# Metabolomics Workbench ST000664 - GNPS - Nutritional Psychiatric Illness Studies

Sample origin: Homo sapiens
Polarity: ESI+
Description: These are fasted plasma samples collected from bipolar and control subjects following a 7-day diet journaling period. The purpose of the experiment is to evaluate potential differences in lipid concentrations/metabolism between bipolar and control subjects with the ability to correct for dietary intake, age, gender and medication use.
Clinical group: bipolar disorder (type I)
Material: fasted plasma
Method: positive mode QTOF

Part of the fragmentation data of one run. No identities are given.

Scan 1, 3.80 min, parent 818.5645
large: 818.567 / 460.257
medium: 323.224
small: 756.571 / 397.263 / 755.574 / 681.534 / 459.285 / 341.236 / 415.275 / 758.574 / 478.273 / 663.521 / 458.284 / 682.542 / 664.525 / 576.925 / 324.232 / 458.792

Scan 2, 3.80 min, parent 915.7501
large: 557.442
medium: 378.291 / 736.595
small: 557.945 / 855.502 / 557.350 / 737.089 / 378.794 / 555.657 / 557.238 / 855.467 / 481.185 / 747.442 / 378.676 / 323.219 / 460.276

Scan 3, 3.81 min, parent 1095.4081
large: 557.443 / 557.945
medium: 737.099 / 378.289 / 736.594
small: 378.792 / 916.255 / 916.231 / 558.452 / 916.277 / 737.622 / 915.748 / 378.821 / 377.334 / 556.154 / 915.784 / 555.660 / 740.024 / 695.347

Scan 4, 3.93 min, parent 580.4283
large: 562.497 / 327.292
medium: 517.219 / 195.033 / 481.337 / 100.114 / 563.382 / 545.471
small: 517.196 / 326.227 / 119.085 / 458.278 / 563.405 / 429.321 / 544.475 / 386.221 / 465.211 / 279.239 / 399.321 / 386.352 / 544.497 / 535.222 / 529.247 / 522.351 / 195.040 / 460.013 / 323.228 / 562.458 / 520.351 / 509.428 / 420.381 / 381.292 / 185.044 / 152.099 / 264.264 / 563.438

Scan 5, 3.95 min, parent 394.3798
large: 59.063
medium: 394.380 / 232.985 / 293.003
small: 195.122 / 377.329 / 377.310 / 149.024 / 148.891 / 377.267 / 200.039 / 89.061 / 100.111 / 250.994 / 295.090 / 151.030 / 135.120 / 133.085 / 312.246 / 294.285 / 229.936 / 377.359 / 89.072 / 366.377 / 200.132 / 197.812 / 311.006 / 152.029

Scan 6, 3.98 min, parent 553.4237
large: 195.036 / 553.420
medium: 457.285
small: 59.062 / 116.966 / 535.473 / 323.234 / 536.416 / 358.362 / 536.458 / 489.458 / 517.458 / 323.222 / 195.057 / 433.248 / 517.208 / 433.257 / 419.164 / 415.276 / 397.265 / 371.067 / 457.273 / 217.021 / 493.335 / 465.225 / 432.999 / 341.244 / 536.171 / 499.453 / 493.067 / 212.997 / 457.231 / 152.992

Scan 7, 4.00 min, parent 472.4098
large: 472.415 / 338.203
medium: 413.274 / 59.062 / 437.415 / 455.248 / 341.305 / 437.325 / 437.395
small: 437.233 / 430.228 / 409.404 / 412.244 / 100.113 / 205.998 / 285.285 / 278.209 / 431.308 / 412.051 / 391.397 / 165.021 / 454.242 / 414.307 / 365.107 / 217.046 / 195.031 / 71.084 / 455.357 / 454.262 / 437.349 / 421.269 / 88.073 / 323.223 / 113.060

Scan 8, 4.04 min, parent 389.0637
large: 195.036
medium: 116.968 / 371.055
small: 389.065 / 134.979 / 152.989 / 329.011

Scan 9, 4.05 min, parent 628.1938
large: 371.101 / 355.071 / 628.197
medium: 445.121 / 223.062 / 341.020 / 281.051 / 267.001
small: 429.088 / 297.086 / 593.160 / 611.292 / 207.030 / 611.165 / 389.112 / 241.070 / 268.986 / 568.282 / 149.044 / 474.211 / 339.056 / 73.047 / 359.025 / 415.269

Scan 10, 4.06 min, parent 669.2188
large: 669.222
medium: 59.063
small: 441.977 / 636.036 / 548.964 / 563.330 / 609.353 / 609.422 / 607.198 / 607.236 / 565.250 / 195.036 / 634.992 / 563.270 / 563.295 / 393.044 / 371.074

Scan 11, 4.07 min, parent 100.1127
large: 55.057 / 83.088 / 100.114
small: 53.043

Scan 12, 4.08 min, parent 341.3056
large: 341.307
medium: 324.312
small: 229.040 / 259.063 / 161.854 / 240.230 / 59.065 / 152.060 / 324.984 / 71.087 / 265.065 / 233.040 / 95.089 / 151.049

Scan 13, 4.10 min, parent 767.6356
large: 483.349 / 767.635
medium: 750.608
small: 175.131 / 233.172 / 291.216 / 117.091 / 59.052 / 349.253 / 251.185

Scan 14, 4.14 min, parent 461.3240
large: 461.329
medium: 324.230
small: 417.317 / 327.217 / 195.043 / 59.063

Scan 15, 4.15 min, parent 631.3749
large: 631.372 / 356.069
medium: 373.092 / 372.099 / 371.104 / 357.045
small: 437.322 / 374.093 / 195.029 / 445.123 / 269.987 / 551.283 / 59.060 / 59.067 / 283.042 / 253.093

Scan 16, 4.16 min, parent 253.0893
large: 195.036 / 116.968
medium: 59.063
small: 253.090 / 134.978 / 88.937 / 114.954 / 152.988

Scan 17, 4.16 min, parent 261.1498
large: 98.976
medium: 158.996 / 140.004 / 160.036 / 201.041 / 201.027 / 99.978 / 141.002
small: 160.001 / 160.026 / 159.028 / 201.065 / 220.053 / 140.986 / 141.039 / 209.989 / 200.025 / 160.049 / 142.031 / 116.990 / 71.957 / 202.048 / 54.990

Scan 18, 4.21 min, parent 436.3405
large: 249.205 / 419.325 / 278.203 / 294.207 / 149.024
medium: 242.282 / 275.162 / 127.147 / 315.990 / 150.089 / 390.333 / 419.306 / 419.371 / 71.090 / 248.189 / 314.995 / 242.115
small: 195.036 / 419.253 / 401.311 / 234.185 / 355.325 / 81.019 / 206.158 / 375.997 / 85.102 / 220.158 / 232.990 / 192.136 / 391.282 / 391.298 / 390.366 / 89.058 / 256.969 / 88.079 / 59.065

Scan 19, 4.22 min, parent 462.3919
large: 462.389 / 444.385
medium: 399.361 / 445.118 / 445.371
small: 341.025 / 427.354 / 429.090 / 401.373 / 445.350 / 381.351 / 445.143 / 403.364 / 402.360 / 445.410 / 180.110 / 135.084 / 445.213 / 427.307 / 167.071 / 340.901 / 185.137 / 215.170 / 137.099 / 207.040 / 203.107 / 341.884 / 324.986 / 149.099 / 141.069 / 59.064 / 177.097 / 203.143 / 444.351 / 426.384 / 151.073

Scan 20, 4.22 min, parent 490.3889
large: 490.395 / 100.112
medium: 455.346
small: 83.084 / 391.295 / 455.375 / 383.317 / 116.960 / 237.084 / 430.131 / 149.021 / 55.056 / 238.080

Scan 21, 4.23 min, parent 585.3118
large: 195.035
small: 116.967 / 373.065 / 372.226 / 152.990 / 423.302 / 371.039 / 391.071 / 196.044 / 568.412 / 524.973 / 89.062 / 419.240 / 479.285 / 372.065 / 567.106 / 567.352 / 567.439 / 437.256 / 134.979 / 197.045 / 465.359

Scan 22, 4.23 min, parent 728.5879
large: 711.581
medium: 177.114 / 693.508 / 668.538 / 184.076 / 59.067 / 195.031 / 711.453 / 338.329
small: 97.102 / 341.340

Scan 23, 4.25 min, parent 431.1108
large: 237.082 / 195.037
medium: 116.967
small: 298.279 / 174.148 / 134.976 / 256.224 / 372.961 / 297.270 / 175.154 / 156.138 / 59.064 / 272.221 / 157.139 / 152.992 / 71.084

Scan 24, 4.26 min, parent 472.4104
large: 472.408 / 59.062
medium: 338.219 / 413.264 / 412.253 / 341.309 / 338.240
small: 100.114 / 188.126

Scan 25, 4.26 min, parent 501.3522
large: 501.348
medium: 397.020
small: 148.010 / 307.209 / 484.387 / 396.997 / 397.042 / 314.993

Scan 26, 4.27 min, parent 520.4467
large: 520.452 / 323.218 / 503.304
medium: 520.443 / 59.062 / 195.040
small: 177.111 / 476.372 / 460.271 / 459.284 / 438.326 / 89.076 / 87.046

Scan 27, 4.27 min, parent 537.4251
large: 537.422
medium: 59.062
small: 372.953 / 327.971 / 195.037 / 477.191 / 504.107 / 433.017 / 73.046 / 477.327

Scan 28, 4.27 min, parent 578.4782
large: 561.484
medium: 479.378 / 578.470 / 543.470
small: 461.358 / 293.250 / 280.239 / 560.475 / 461.378 / 543.494 / 525.471 / 307.234 / 445.385 / 100.115 / 307.263 / 235.196 / 205.118 / 349.305 / 281.253 / 251.164 / 525.447 / 479.419 / 419.332 / 391.332 / 348.192 / 149.134 / 321.273 / 125.132 / 93.067 / 174.123 / 449.363

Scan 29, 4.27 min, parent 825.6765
large: 541.392 / 825.673
medium: 808.654
small: 175.133 / 233.175 / 291.217 / 117.091 / 349.260 / 407.296 / 631.404 / 251.181

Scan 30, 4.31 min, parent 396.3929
large: 149.023
medium: 379.212 / 59.063
small: 249.080 / 396.394 / 101.060 / 261.149 / 113.132 / 202.049 / 202.179 / 336.065 / 71.087 / 57.073 / 309.035 / 361.250 / 55.056 / 379.310 / 232.988 / 361.207 / 316.885 / 379.170 / 121.027 / 379.297 / 355.226 / 196.046 / 187.917

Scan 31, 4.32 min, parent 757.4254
large: 653.399 / 653.354 / 697.392 / 59.062 / 697.243
medium: 563.401 / 739.178 / 184.065 / 699.352 / 238.999 / 574.547 / 464.275
small: 188.132

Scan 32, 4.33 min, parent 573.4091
large: 573.417
medium: 513.320 / 195.035
small: 556.421 / 556.434 / 59.063 / 323.231 / 161.133 / 411.080 / 116.965 / 59.077 / 513.359 / 237.090

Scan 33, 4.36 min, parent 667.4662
large: 195.033 / 371.060
medium: 184.072 / 279.092 / 604.451 / 431.385 / 237.085 / 561.905 / 430.382 / 650.537 / 650.429 / 552.526 / 473.135
small: 59.062 / 59.068 / 631.445 / 59.073 / 116.966 / 431.413

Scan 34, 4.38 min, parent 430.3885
large: 430.385
small: 297.278 / 174.148 / 156.138 / 412.375 / 98.099 / 372.063 / 413.362 / 116.106

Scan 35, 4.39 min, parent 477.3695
large: 477.365 / 59.062
medium: 195.039 / 315.165 / 372.982
small: 460.281 / 137.148 / 59.077 / 416.936 / 223.034 / 460.364 / 342.305 / 341.303 / 442.307 / 141.053

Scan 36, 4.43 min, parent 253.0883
large: 195.036 / 116.968
medium: 59.063
small: 253.089 / 134.978 / 152.989 / 114.952 / 88.937

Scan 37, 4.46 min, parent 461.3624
large: 419.352 / 461.360
medium: 443.366 / 401.338 / 177.050 / 443.344
small: 195.049 / 403.284 / 195.031 / 149.060 / 443.385 / 314.280 / 428.066 / 425.322 / 233.119 / 187.116 / 403.415 / 137.077 / 83.100 / 59.064 / 107.083 / 426.348 / 95.085 / 356.898 / 342.314 / 204.931

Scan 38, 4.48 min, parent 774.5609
large: 774.559 / 756.551
medium: 184.073
small: 683.445 / 496.328

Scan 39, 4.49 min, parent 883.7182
large: 599.434 / 883.712
medium: 866.687
small: 175.133 / 233.173 / 291.217 / 117.091 / 349.259 / 407.306 / 59.051

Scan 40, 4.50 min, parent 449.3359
large: 449.337 / 59.062
medium: 195.035
small: 255.012 / 116.966 / 186.983
